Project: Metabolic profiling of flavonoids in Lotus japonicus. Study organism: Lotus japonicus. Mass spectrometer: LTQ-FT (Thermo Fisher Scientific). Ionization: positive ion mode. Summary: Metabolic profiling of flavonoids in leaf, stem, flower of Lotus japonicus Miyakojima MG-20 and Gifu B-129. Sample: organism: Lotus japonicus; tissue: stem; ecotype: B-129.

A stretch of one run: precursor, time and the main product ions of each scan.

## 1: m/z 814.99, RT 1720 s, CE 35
peak	Ion m/z	Height
1	241.87	93
2	242.88	23
3	243.99	28
4	341.78	42
5	343.90	139
6	344.97	25
7	345.92	139
8	347.94	51
9	437.86	766
10	438.97	143
11	439.90	1000
12	440.91	104
13	441.86	228
14	454.72	23
15	455.42	47
16	456.27	25
17	457.29	90
18	531.79	106
19	531.99	96
20	533.93	136
21	534.94	32
22	535.68	35
23	543.88	23
24	544.88	23
25	572.90	79
26	573.56	23
27	573.83	65
28	574.04	64
29	574.87	163
30	616.84	50
31	617.19	27
32	618.82	41
33	619.15	34
34	798.39	27

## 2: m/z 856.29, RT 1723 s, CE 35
peak	Ion m/z	Height
1	261.95	36
2	287.00	71
3	424.00	1000
4	425.04	148
5	432.97	55
6	594.80	27

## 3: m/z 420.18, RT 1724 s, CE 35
peak	Ion m/z	Height
1	259.08	21
2	273.08	1000
3	274.04	147
4	287.01	72
5	402.05	29

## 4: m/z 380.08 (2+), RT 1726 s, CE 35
peak	Ion m/z	Height
1	259.88	1000
2	260.50	240
3	260.95	65
4	309.88	21
5	310.90	74
6	311.87	145
7	312.83	22
8	518.87	55

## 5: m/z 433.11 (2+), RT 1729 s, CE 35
peak	Ion m/z	Height
1	286.95	1000
2	287.99	148

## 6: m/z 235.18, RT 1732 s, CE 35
peak	Ion m/z	Height
1	85.92	1000
2	86.90	47

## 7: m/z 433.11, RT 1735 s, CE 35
peak	Ion m/z	Height
1	286.99	1000
2	287.97	125

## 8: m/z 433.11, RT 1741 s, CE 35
peak	Ion m/z	Height
1	287.01	1000
2	287.99	140

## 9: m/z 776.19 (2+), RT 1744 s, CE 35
peak	Ion m/z	Height
1	287.01	385
2	287.94	78
3	344.09	231
4	344.56	61
5	432.99	218
6	434.06	54
7	467.92	62
8	487.05	680
9	487.54	295
10	488.00	143
11	488.49	54
12	540.91	167
13	541.48	98
14	560.04	603
15	561.18	53
16	630.02	223
17	630.46	146
18	631.00	67
19	649.00	121
20	703.01	1000
21	703.54	586
22	704.03	255
23	704.47	76
24	794.98	208
25	795.20	214
26	795.98	59
27	1080.88	188
28	1082.06	104
29	1082.87	62
30	1118.95	311
31	1119.97	81
32	1120.18	78
33	1121.06	71
34	1227.04	503
35	1227.95	265
36	1229.02	147

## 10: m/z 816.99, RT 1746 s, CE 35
peak	Ion m/z	Height
1	241.96	102
2	243.92	44
3	259.64	25
4	341.91	22
5	343.90	100
6	344.88	22
7	345.87	164
8	346.80	30
9	347.74	60
10	347.91	70
11	403.99	31
12	437.91	453
13	438.84	89
14	439.86	1000
15	440.77	143
16	441.86	463
17	442.91	49
18	443.83	60
19	455.43	25
20	455.64	21
21	456.81	31
22	457.09	33
23	457.33	49
24	457.68	49
25	458.46	26
26	459.58	34
27	531.81	54
28	533.90	143
29	534.89	34
30	535.85	71
31	617.00	31
32	619.05	68
33	621.01	43
34	655.85	33
35	720.64	20
36	722.61	21

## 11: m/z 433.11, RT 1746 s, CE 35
peak	Ion m/z	Height
1	286.95	1000
2	287.97	151

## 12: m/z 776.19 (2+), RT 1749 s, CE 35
peak	Ion m/z	Height
1	287.01	455
2	287.99	67
3	344.02	202
4	432.89	215
5	433.08	214
6	467.86	68
7	487.02	662
8	487.55	267
9	487.90	100
10	488.11	99
11	488.54	66
12	540.98	97
13	560.03	397
14	560.45	249
15	560.87	98
16	613.95	61
17	630.14	140
18	630.59	167
19	631.09	71
20	649.06	107
21	702.92	1000
22	703.52	604
23	704.09	226
24	704.50	102
25	794.91	147
26	795.15	238
27	796.09	88
28	1080.90	157
29	1081.73	80
30	1082.05	80
31	1118.96	187
32	1119.98	144
33	1226.99	303
34	1227.95	290
35	1228.77	112
36	1229.14	60

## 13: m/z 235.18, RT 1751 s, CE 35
peak	Ion m/z	Height
1	85.91	1000
2	86.92	53

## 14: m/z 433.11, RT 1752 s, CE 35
peak	Ion m/z	Height
1	287.00	1000
2	288.00	153

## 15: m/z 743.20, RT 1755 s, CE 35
peak	Ion m/z	Height
1	303.00	656
2	434.74	21
3	435.06	42
4	448.95	1000
5	449.89	20
6	464.95	92
7	580.90	87
8	596.94	88
9	610.86	557
10	612.01	28

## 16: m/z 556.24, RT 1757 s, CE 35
peak	Ion m/z	Height
1	160.92	43
2	161.08	41
3	187.03	24
4	216.68	26
5	217.05	40
6	241.80	25
7	242.05	38
8	243.88	37
9	244.08	39
10	260.01	111
11	261.01	24
12	311.05	194
13	322.88	189
14	323.13	220
15	340.95	577
16	358.89	151
17	359.94	23
18	377.67	30
19	378.05	88
20	393.59	22
21	394.09	156
22	395.05	33
23	424.10	22
24	468.67	22
25	502.64	26
26	503.00	87
27	503.18	78
28	513.22	32
29	519.78	60
30	520.78	1000
31	521.69	25
32	531.18	22
33	531.73	27
34	534.85	26
35	537.97	41
36	540.01	171

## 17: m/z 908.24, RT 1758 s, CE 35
peak	Ion m/z	Height
1	419.16	22
2	476.06	497
3	477.15	107
4	704.90	30
5	705.14	32
6	706.15	20
7	762.06	1000
8	763.02	372
9	763.74	31
10	764.01	97
11	764.18	102
12	851.13	71
13	851.89	22
14	852.19	34

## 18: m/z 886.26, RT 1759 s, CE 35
peak	Ion m/z	Height
1	273.85	209
2	287.04	105
3	291.87	184
4	327.03	22
5	327.78	31
6	361.03	43
7	393.82	22
8	407.00	23
9	432.89	135
10	433.08	152
11	433.96	22
12	435.50	43
13	435.69	42
14	435.91	48
15	449.06	46
16	453.77	1000
17	545.94	26
18	563.83	59
19	564.09	47
20	581.76	31
21	592.90	54
22	593.68	25
23	594.78	80
24	599.73	36
25	599.90	36
26	690.60	23
27	739.64	54
28	739.96	108
29	740.90	27
30	829.06	24
31	829.91	23
32	838.92	26
33	841.04	32
34	841.30	27
35	867.79	28
36	868.00	28

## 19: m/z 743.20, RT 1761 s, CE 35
peak	Ion m/z	Height
1	302.99	739
2	303.92	29
3	448.92	1000
4	464.96	39
5	580.85	53
6	596.99	33
7	610.89	462
8	612.05	24

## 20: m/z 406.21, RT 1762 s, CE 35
peak	Ion m/z	Height
1	209.02	41
2	227.00	1000
3	388.60	116

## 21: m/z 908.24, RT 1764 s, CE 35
peak	Ion m/z	Height
1	476.05	406
2	477.10	86
3	705.09	33
4	762.10	1000
5	763.06	296
6	763.89	64
7	764.15	71
8	851.11	70

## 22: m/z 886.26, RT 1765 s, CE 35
peak	Ion m/z	Height
1	273.82	236
2	286.99	69
3	287.18	46
4	291.93	193
5	360.89	30
6	432.86	136
7	433.09	117
8	435.52	28
9	435.93	37
10	448.89	41
11	449.14	40
12	453.86	1000
13	536.78	29
14	537.02	26
15	563.79	61
16	581.87	38
17	594.93	82
18	595.81	32
19	599.77	65
20	600.06	77
21	641.96	30
22	701.23	32
23	710.43	25
24	721.86	32
25	723.09	26
26	723.86	27
27	739.74	88
28	739.91	108
29	799.10	35
30	828.72	30
31	840.00	55
32	843.04	32
33	867.05	38
34	868.00	31
35	869.00	28
36	873.00	42

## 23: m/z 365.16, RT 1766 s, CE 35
peak	Ion m/z	Height
1	104.81	30
2	126.79	51
3	144.93	20
4	230.83	233
5	231.81	34
6	248.82	626
7	249.52	34
8	249.73	34
9	249.94	48
10	302.79	37
11	302.99	39
12	319.24	22
13	319.70	55
14	320.50	572
15	321.32	32
16	321.63	53
17	346.86	28
18	348.04	1000
19	349.06	131

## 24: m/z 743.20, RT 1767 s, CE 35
peak	Ion m/z	Height
1	303.00	583
2	448.88	1000
3	465.05	23
4	580.85	21
5	597.02	22
6	610.82	415

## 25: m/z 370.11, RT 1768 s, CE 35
peak	Ion m/z	Height
1	226.97	297
2	228.01	25
3	271.00	430
4	271.91	36
5	284.01	178
6	284.87	25
7	299.04	365
8	300.08	61
9	308.01	61
10	326.01	1000
11	327.01	179
12	343.00	488
13	343.92	64
14	344.10	97

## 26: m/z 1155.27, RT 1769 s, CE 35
peak	Ion m/z	Height
1	406.91	56
2	408.74	82
3	409.03	186
4	424.82	82
5	425.05	77
6	426.91	58
7	437.15	42
8	450.97	50
9	535.11	86
10	558.95	85
11	576.87	807
12	577.86	54
13	578.91	1000
14	579.93	80
15	693.09	40
16	696.99	73
17	705.89	59
18	706.19	41
19	712.81	39
20	714.93	44
21	741.01	40
22	741.77	38
23	822.71	45
24	859.91	58
25	864.62	147
26	864.91	177
27	865.84	74
28	866.84	948
29	867.69	112
30	868.09	46
31	984.87	118
32	985.19	39
33	987.09	46
34	1002.73	56
35	1003.04	145
36	1127.85	40

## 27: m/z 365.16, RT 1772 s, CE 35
peak	Ion m/z	Height
1	126.87	32
2	230.83	188
3	231.83	29
4	248.83	568
5	249.80	65
6	302.93	46
7	320.52	478
8	321.43	41
9	321.70	30
10	348.01	1000
11	349.08	157

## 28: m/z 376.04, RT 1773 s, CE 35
peak	Ion m/z	Height
1	216.92	43
2	307.91	1000
3	308.92	149
4	325.40	36
5	338.90	27

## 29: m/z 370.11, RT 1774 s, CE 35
peak	Ion m/z	Height
1	226.99	203
2	270.96	350
3	271.95	31
4	284.06	156
5	284.92	36
6	299.04	452
7	300.05	45
8	307.98	26
9	319.47	21
10	326.04	1000
11	327.06	169
12	343.00	534
13	343.98	62

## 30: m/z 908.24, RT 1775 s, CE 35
peak	Ion m/z	Height
1	401.09	30
2	476.10	376
3	477.14	82
4	705.03	30
5	762.14	1000
6	763.06	344
7	764.14	81
8	851.10	58
9	852.14	23

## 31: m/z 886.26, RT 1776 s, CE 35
peak	Ion m/z	Height
1	273.84	261
2	286.86	120
3	287.11	102
4	291.99	252
5	432.73	128
6	432.99	158
7	453.88	1000
8	563.87	26
9	570.68	21
10	577.91	21
11	578.79	22
12	593.94	24
13	594.81	105
14	630.67	21
15	721.98	22
16	722.86	34
17	737.09	23
18	737.94	30
19	829.32	38
20	829.78	26
21	830.87	29
22	841.13	21

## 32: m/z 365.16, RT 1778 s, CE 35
peak	Ion m/z	Height
1	104.74	22
2	126.87	43
3	202.95	21
4	230.87	246
5	231.90	32
6	248.77	542
7	249.86	48
8	302.93	53
9	320.56	649
10	321.47	55
11	321.72	46
12	348.05	1000
13	349.09	159

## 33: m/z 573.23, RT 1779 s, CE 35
peak	Ion m/z	Height
1	216.83	30
2	217.04	29
3	243.89	75
4	244.08	83
5	261.83	79
6	375.95	410
7	376.82	57
8	377.02	48
9	392.99	28
10	393.88	559
11	395.03	61
12	462.55	31
13	499.00	41
14	499.90	46
15	500.62	29
16	542.28	53
17	556.08	1000
18	557.09	213
19	562.58	23

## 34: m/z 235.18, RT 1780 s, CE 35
peak	Ion m/z	Height
1	85.96	1000
2	86.96	56
3	213.85	35

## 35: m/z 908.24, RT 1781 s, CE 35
peak	Ion m/z	Height
1	401.04	22
2	476.09	347
3	477.09	63
4	704.98	38
5	706.01	34
6	762.05	1000
7	763.05	296
8	764.09	89
9	851.08	66
10	852.19	20

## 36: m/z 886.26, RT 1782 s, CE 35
peak	Ion m/z	Height
1	273.88	350
2	287.06	114
3	291.56	71
4	292.00	334
5	309.85	24
6	360.95	34
7	397.00	25
8	418.01	24
9	432.87	172
10	435.91	23
11	452.96	22
12	453.83	1000
13	563.60	23
14	564.22	39
15	594.83	121
16	737.41	23
17	739.76	23

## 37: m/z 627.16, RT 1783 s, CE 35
peak	Ion m/z	Height
1	318.99	422
2	320.00	42
3	462.56	25
4	464.95	1000
5	465.94	96
6	480.92	28

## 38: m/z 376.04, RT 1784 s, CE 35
peak	Ion m/z	Height
1	243.05	153
2	307.91	1000
3	308.90	122
4	359.05	29

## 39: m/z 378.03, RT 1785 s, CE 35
peak	Ion m/z	Height
1	243.02	259
2	244.01	39
3	307.86	44
4	308.80	122
5	309.02	134
6	309.86	1000
7	310.86	105
8	359.11	41

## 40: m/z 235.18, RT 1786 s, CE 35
peak	Ion m/z	Height
1	85.96	1000
2	86.96	57
